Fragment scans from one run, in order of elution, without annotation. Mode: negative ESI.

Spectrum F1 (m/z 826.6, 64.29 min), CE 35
VS (over 60%): 766.4 | M (5 to 25%): 764.3; 765.7; 767.3

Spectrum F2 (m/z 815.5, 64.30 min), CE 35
VS (over 60%): 559.2 | S (25 to 60%): 537.2 | M (5 to 25%): 538.3; 560.2; 561.3; 756.3; 766.4; 769.3

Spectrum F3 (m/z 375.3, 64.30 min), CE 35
VS (over 60%): 328.7; 330.8 | S (25 to 60%): 329.8; 331.8 | M (5 to 25%): 305.9; 309.9; 311.9; 316.8; 332.7 | W (up to 5%): 308.1; 355.1; 356.0

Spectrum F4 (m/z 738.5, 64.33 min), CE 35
VS (over 60%): 279.2 | M (5 to 25%): 280.3; 476.1

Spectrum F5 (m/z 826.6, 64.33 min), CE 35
VS (over 60%): 766.2 | M (5 to 25%): 764.3; 767.4

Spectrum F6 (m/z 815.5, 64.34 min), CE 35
VS (over 60%): 559.2 | S (25 to 60%): 537.1; 560.2 | M (5 to 25%): 538.1; 766.4; 767.9; 769.3

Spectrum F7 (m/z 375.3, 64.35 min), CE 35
VS (over 60%): 328.7; 329.9; 330.8 | S (25 to 60%): 331.8 | M (5 to 25%): 306.0; 307.0; 332.8 | W (up to 5%): 307.9; 316.0; 358.0

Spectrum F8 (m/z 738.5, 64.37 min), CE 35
VS (over 60%): 279.2 | M (5 to 25%): 280.3; 476.2

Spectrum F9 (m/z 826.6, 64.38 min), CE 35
VS (over 60%): 766.2 | M (5 to 25%): 764.3; 767.3

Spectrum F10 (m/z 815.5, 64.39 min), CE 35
VS (over 60%): 559.2 | S (25 to 60%): 537.2; 560.1 | M (5 to 25%): 538.3; 766.4; 767.6 | W (up to 5%): 754.1

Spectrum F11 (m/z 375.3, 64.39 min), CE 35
VS (over 60%): 328.7; 330.7 | S (25 to 60%): 329.8 | M (5 to 25%): 305.9; 316.9; 331.8 | W (up to 5%): 306.9; 309.9; 332.7; 356.7; 375.1

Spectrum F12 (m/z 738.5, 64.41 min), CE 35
VS (over 60%): 279.2 | M (5 to 25%): 280.2; 476.3

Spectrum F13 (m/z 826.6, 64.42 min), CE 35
VS (over 60%): 766.4 | M (5 to 25%): 764.4; 765.8; 767.3

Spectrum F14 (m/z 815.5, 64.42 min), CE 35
VS (over 60%): 559.3 | S (25 to 60%): 537.2; 560.2 | M (5 to 25%): 538.3; 756.3; 767.7 | W (up to 5%): 766.4

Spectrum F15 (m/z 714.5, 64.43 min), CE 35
VS (over 60%): 279.1 | S (25 to 60%): 253.2; 255.3; 277.2; 281.2 | M (5 to 25%): 254.4; 256.3; 267.2; 280.2; 282.3; 450.3; 452.3; 453.2; 459.2; 474.2; 478.3; 577.5; 666.4; 671.0 | W (up to 5%): 461.2; 645.0; 697.1

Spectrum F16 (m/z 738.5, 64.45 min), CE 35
VS (over 60%): 279.2 | M (5 to 25%): 280.3; 476.1

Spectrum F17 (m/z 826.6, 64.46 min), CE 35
VS (over 60%): 766.3 | M (5 to 25%): 764.3; 767.3

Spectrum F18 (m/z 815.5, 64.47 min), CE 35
VS (over 60%): 559.2 | S (25 to 60%): 537.2 | M (5 to 25%): 538.3; 560.2; 769.0; 770.0

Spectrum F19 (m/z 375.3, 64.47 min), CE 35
VS (over 60%): 330.7 | S (25 to 60%): 328.7; 329.7 | M (5 to 25%): 305.9; 331.8; 332.9 | W (up to 5%): 286.1

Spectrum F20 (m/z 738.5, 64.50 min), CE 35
VS (over 60%): 279.2 | M (5 to 25%): 280.2; 476.1

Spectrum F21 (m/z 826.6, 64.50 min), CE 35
VS (over 60%): 766.3 | M (5 to 25%): 764.3; 767.3

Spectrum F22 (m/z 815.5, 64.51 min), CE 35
VS (over 60%): 559.2 | S (25 to 60%): 537.2; 560.3 | M (5 to 25%): 538.3; 577.4; 756.6; 766.4; 767.9; 769.2

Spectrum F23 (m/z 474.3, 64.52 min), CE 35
VS (over 60%): 277.1 | M (5 to 25%): 278.1 | W (up to 5%): 429.1

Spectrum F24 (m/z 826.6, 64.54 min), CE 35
VS (over 60%): 766.2 | M (5 to 25%): 764.3; 767.3

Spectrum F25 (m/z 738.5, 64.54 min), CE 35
VS (over 60%): 279.1 | M (5 to 25%): 280.1; 476.1

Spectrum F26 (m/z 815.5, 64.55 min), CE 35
VS (over 60%): 559.2 | S (25 to 60%): 537.3 | M (5 to 25%): 538.3; 560.2; 767.6 | W (up to 5%): 756.5; 766.3

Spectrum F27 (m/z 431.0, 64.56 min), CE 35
VS (over 60%): 168.9; 280.9; 430.8 | M (5 to 25%): 207.1; 219.0; 230.9; 282.0; 347.9; 353.8; 362.8; 364.0; 370.9; 373.1; 386.1; 387.0; 413.3 | W (up to 5%): 330.7; 360.9

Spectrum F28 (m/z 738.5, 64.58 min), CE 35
VS (over 60%): 279.2 | M (5 to 25%): 280.1; 476.1

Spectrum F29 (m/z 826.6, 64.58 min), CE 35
VS (over 60%): 766.2 | M (5 to 25%): 764.3; 767.3

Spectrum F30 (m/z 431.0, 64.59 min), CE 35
VS (over 60%): 168.9; 281.0; 430.9 | M (5 to 25%): 170.0; 218.9; 221.0; 231.0; 311.6; 347.9; 363.0; 385.2; 386.1; 387.0; 413.0; 414.3 | W (up to 5%): 384.4

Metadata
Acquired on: Thermo Scientific LTQ FT
